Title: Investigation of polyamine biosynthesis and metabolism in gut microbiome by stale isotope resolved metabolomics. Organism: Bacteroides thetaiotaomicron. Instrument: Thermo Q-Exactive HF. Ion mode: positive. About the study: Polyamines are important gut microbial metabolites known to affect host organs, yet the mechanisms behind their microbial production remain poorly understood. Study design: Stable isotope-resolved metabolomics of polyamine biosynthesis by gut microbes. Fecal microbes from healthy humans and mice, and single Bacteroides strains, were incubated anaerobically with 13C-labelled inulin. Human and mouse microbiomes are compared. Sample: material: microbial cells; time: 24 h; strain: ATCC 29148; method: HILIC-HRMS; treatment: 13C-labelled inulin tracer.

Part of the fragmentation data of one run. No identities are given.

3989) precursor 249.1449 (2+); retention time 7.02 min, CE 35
Top [> 60 %]: m/z 70.066
High [25–60 %]: m/z 400.230
Mid [5–25 %]: m/z 329.192 / 175.119 / 255.145 / 141.103 / 72.081 / 143.118 / 146.027 / 158.092 / 401.233 / 86.097 / 249.145 / 312.167

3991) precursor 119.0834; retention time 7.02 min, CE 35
Top [> 60 %]: m/z 72.081
Mid [5–25 %]: m/z 73.085 / 55.055

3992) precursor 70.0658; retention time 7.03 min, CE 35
Top [> 60 %]: m/z 70.066
Low [≤ 5 %]: m/z 68.050

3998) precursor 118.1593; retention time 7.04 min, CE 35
Top [> 60 %]: m/z 72.081
Mid [5–25 %]: m/z 55.055

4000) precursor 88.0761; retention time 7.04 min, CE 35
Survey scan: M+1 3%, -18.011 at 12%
Top [> 60 %]: m/z 88.076
Low [≤ 5 %]: m/z 70.066 / 83.900 / 77.938

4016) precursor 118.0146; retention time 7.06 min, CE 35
Top [> 60 %]: m/z 72.081
Mid [5–25 %]: m/z 55.055

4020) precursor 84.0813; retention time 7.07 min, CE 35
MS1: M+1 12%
Top [> 60 %]: m/z 84.081
Mid [5–25 %]: m/z 56.050
Low [≤ 5 %]: m/z 55.055 / 67.055 / 64.976

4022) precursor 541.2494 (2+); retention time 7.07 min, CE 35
Top [> 60 %]: m/z 497.282 / 127.087 / 129.102 / 171.076 / 155.081
High [25–60 %]: m/z 226.118 / 471.219 / 301.150 / 86.061 / 284.124 / 725.392 / 285.156 / 396.188 / 156.077

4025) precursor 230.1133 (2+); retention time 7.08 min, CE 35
Top [> 60 %]: m/z 70.066
High [25–60 %]: m/z 230.113
Mid [5–25 %]: m/z 213.087 / 133.061 / 184.108 / 104.053 / 329.193
Low [≤ 5 %]: m/z 175.119 / 116.071

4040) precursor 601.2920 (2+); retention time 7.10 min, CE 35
Top [> 60 %]: m/z 414.235 / 86.061 / 171.076
High [25–60 %]: m/z 508.760 / 244.166 / 618.325 / 285.119 / 143.082 / 508.264 / 159.077
Mid [5–25 %]: m/z 141.066 / 509.260 / 129.102 / 226.155

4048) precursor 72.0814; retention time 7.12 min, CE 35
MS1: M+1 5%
Top [> 60 %]: m/z 55.055 / 72.081
High [25–60 %]: m/z 57.058
Mid [5–25 %]: m/z 56.050

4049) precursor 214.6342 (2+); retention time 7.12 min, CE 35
Top [> 60 %]: m/z 72.081
High [25–60 %]: m/z 329.193 / 175.119
Mid [5–25 %]: m/z 70.066 / 272.172 / 127.087 / 55.055 / 330.196 / 116.071 / 158.092
Low [≤ 5 %]: m/z 129.102 / 312.166 / 255.145 / 155.082

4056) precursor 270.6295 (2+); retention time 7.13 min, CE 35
Top [> 60 %]: m/z 152.057 / 110.072 / 153.060 / 156.077
High [25–60 %]: m/z 202.756 / 304.865 / 153.054 / 70.066
Mid [5–25 %]: m/z 169.061 / 86.097 / 227.114 / 212.095 / 130.086 / 152.035

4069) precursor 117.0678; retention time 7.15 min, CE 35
Top [> 60 %]: m/z 70.066 / 72.081
Mid [5–25 %]: m/z 71.069 / 55.055

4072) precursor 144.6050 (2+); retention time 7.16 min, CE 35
Top [> 60 %]: m/z 99.056 / 86.097 / 175.119
High [25–60 %]: m/z 70.066 / 116.071 / 60.056 / 102.055
Mid [5–25 %]: m/z 130.098 / 158.092 / 100.076 / 98.060 / 69.071 / 62.061 / 204.912

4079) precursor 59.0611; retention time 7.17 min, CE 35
Top [> 60 %]: m/z 59.061
Low [≤ 5 %]: m/z 54.936

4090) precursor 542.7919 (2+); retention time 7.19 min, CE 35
Top [> 60 %]: m/z 659.310 / 129.102
High [25–60 %]: m/z 86.061 / 260.125 / 171.077 / 86.097 / 155.082 / 143.082 / 127.087 / 244.130 / 829.413 / 229.118 / 157.097 / 660.312

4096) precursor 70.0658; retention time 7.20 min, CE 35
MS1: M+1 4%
Top [> 60 %]: m/z 70.066
Low [≤ 5 %]: m/z 68.050

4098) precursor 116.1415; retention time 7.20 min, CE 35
Top [> 60 %]: m/z 70.066

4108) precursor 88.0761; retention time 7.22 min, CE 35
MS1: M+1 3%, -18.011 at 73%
Top [> 60 %]: m/z 88.076
Low [≤ 5 %]: m/z 70.066 / 72.045 / 80.016 / 65.063

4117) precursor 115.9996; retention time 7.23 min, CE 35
Top [> 60 %]: m/z 70.066

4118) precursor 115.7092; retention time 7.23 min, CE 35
Top [> 60 %]: m/z 70.066

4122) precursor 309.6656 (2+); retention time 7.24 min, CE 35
Top [> 60 %]: m/z 120.081 / 194.084 / 177.102
High [25–60 %]: m/z 225.087 / 244.165 / 414.234
Mid [5–25 %]: m/z 301.187 / 70.066 / 171.077 / 129.102 / 86.061 / 84.081 / 83.086 / 69.071

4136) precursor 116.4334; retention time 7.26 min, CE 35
Top [> 60 %]: m/z 70.066

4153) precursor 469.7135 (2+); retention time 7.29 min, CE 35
Top [> 60 %]: m/z 70.066
High [25–60 %]: m/z 116.071 / 147.076 / 171.076 / 438.196 / 159.076 / 155.081 / 90.055
Mid [5–25 %]: m/z 268.129 / 86.061 / 169.097 / 127.087 / 141.066 / 187.072

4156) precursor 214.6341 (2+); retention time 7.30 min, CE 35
Top [> 60 %]: m/z 72.081
High [25–60 %]: m/z 329.193 / 175.119
Mid [5–25 %]: m/z 70.066 / 272.171 / 127.087 / 116.071 / 330.196 / 55.055 / 312.166 / 255.145 / 158.092 / 129.102
Low [≤ 5 %]: m/z 155.082

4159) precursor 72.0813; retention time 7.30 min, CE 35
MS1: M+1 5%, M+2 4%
Top [> 60 %]: m/z 55.055 / 72.081
High [25–60 %]: m/z 57.058
Mid [5–25 %]: m/z 56.050

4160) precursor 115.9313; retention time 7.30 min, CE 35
Top [> 60 %]: m/z 70.066

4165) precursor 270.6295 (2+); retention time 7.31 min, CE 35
Top [> 60 %]: m/z 110.072 / 156.077
Mid [5–25 %]: m/z 75.056 / 129.066 / 152.034 / 186.088 / 84.045 / 169.061 / 70.066 / 355.173 / 155.081 / 284.135 / 253.603 / 153.060

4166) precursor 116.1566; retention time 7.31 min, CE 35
Top [> 60 %]: m/z 70.066

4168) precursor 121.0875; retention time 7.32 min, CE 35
Top [> 60 %]: m/z 74.079
High [25–60 %]: m/z 121.088

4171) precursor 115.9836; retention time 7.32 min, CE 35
Top [> 60 %]: m/z 70.066

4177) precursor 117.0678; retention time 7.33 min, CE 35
Top [> 60 %]: m/z 70.066
Mid [5–25 %]: m/z 71.069

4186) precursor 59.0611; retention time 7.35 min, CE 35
Top [> 60 %]: m/z 59.061
Low [≤ 5 %]: m/z 56.494

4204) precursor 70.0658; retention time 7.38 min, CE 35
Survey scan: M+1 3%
Top [> 60 %]: m/z 70.066
Low [≤ 5 %]: m/z 68.050

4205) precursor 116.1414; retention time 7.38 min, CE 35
Top [> 60 %]: m/z 70.066

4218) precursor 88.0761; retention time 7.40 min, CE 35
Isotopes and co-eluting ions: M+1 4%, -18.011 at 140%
Top [> 60 %]: m/z 88.076
Low [≤ 5 %]: m/z 70.066 / 72.045 / 61.911

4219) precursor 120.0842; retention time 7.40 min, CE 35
Top [> 60 %]: m/z 74.079
Mid [5–25 %]: m/z 73.076 / 120.085

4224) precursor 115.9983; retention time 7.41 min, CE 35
Top [> 60 %]: m/z 70.066

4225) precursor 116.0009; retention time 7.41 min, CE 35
Top [> 60 %]: m/z 70.066

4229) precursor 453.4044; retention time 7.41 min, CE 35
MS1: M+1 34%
Top [> 60 %]: m/z 116.071
Mid [5–25 %]: m/z 70.066

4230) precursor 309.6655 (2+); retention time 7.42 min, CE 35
Top [> 60 %]: m/z 120.081 / 177.102 / 194.085
High [25–60 %]: m/z 414.235 / 244.165
Mid [5–25 %]: m/z 70.066 / 301.186 / 86.061 / 171.076 / 116.071 / 207.621 / 304.873 / 84.081 / 127.087

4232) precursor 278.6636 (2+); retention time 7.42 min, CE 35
Top [> 60 %]: m/z 149.023
Mid [5–25 %]: m/z 72.081 / 104.053 / 329.192 / 70.066 / 101.071 / 428.261 / 148.060 / 175.119 / 56.050 / 255.144
Low [≤ 5 %]: m/z 129.066 / 116.071

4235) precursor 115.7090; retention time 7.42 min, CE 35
Top [> 60 %]: m/z 70.066

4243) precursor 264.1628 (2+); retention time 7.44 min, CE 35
Top [> 60 %]: m/z 86.097 / 129.102
High [25–60 %]: m/z 244.166 / 70.066 / 414.234 / 301.186 / 72.081 / 171.077 / 84.081 / 372.224
Mid [5–25 %]: m/z 127.087 / 147.113 / 226.155 / 150.058

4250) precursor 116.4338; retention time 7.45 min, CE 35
Top [> 60 %]: m/z 70.066

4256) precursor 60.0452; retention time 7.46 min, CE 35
Top [> 60 %]: m/z 60.045
Low [≤ 5 %]: m/z 56.010 / 56.004 / 54.022 / 55.995 / 54.072 / 52.874

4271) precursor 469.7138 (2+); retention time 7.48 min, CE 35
Top [> 60 %]: m/z 70.066 / 116.071
High [25–60 %]: m/z 171.076 / 147.076 / 438.198 / 159.076 / 90.055 / 141.066 / 127.087 / 268.129
Mid [5–25 %]: m/z 86.061 / 155.082 / 187.071 / 485.236

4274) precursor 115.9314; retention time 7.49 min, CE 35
Top [> 60 %]: m/z 70.066

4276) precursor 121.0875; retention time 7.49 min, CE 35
Top [> 60 %]: m/z 74.079
High [25–60 %]: m/z 121.088

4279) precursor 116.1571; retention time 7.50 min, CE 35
Top [> 60 %]: m/z 70.066

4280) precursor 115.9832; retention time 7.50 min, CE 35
Top [> 60 %]: m/z 70.066

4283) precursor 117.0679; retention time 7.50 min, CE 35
Top [> 60 %]: m/z 70.066
Mid [5–25 %]: m/z 71.069

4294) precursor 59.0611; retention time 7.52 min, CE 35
Top [> 60 %]: m/z 59.061
Low [≤ 5 %]: m/z 56.179

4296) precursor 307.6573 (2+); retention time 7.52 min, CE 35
Top [> 60 %]: m/z 70.066 / 127.087
High [25–60 %]: m/z 460.234 / 155.082 / 329.193
Mid [5–25 %]: m/z 175.119 / 143.118 / 86.097 / 112.051 / 312.167 / 113.054 / 116.071 / 86.061 / 461.236

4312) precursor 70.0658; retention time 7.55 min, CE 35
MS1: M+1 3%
Top [> 60 %]: m/z 70.066
Low [≤ 5 %]: m/z 68.050

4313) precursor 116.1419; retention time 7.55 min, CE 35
Top [> 60 %]: m/z 70.066

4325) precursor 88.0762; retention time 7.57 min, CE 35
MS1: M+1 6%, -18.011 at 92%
Top [> 60 %]: m/z 88.076
Low [≤ 5 %]: m/z 70.066 / 72.045 / 62.956 / 83.989

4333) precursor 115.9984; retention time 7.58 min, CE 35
Top [> 60 %]: m/z 70.066

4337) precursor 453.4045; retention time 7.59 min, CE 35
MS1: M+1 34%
Top [> 60 %]: m/z 116.071
Mid [5–25 %]: m/z 70.066
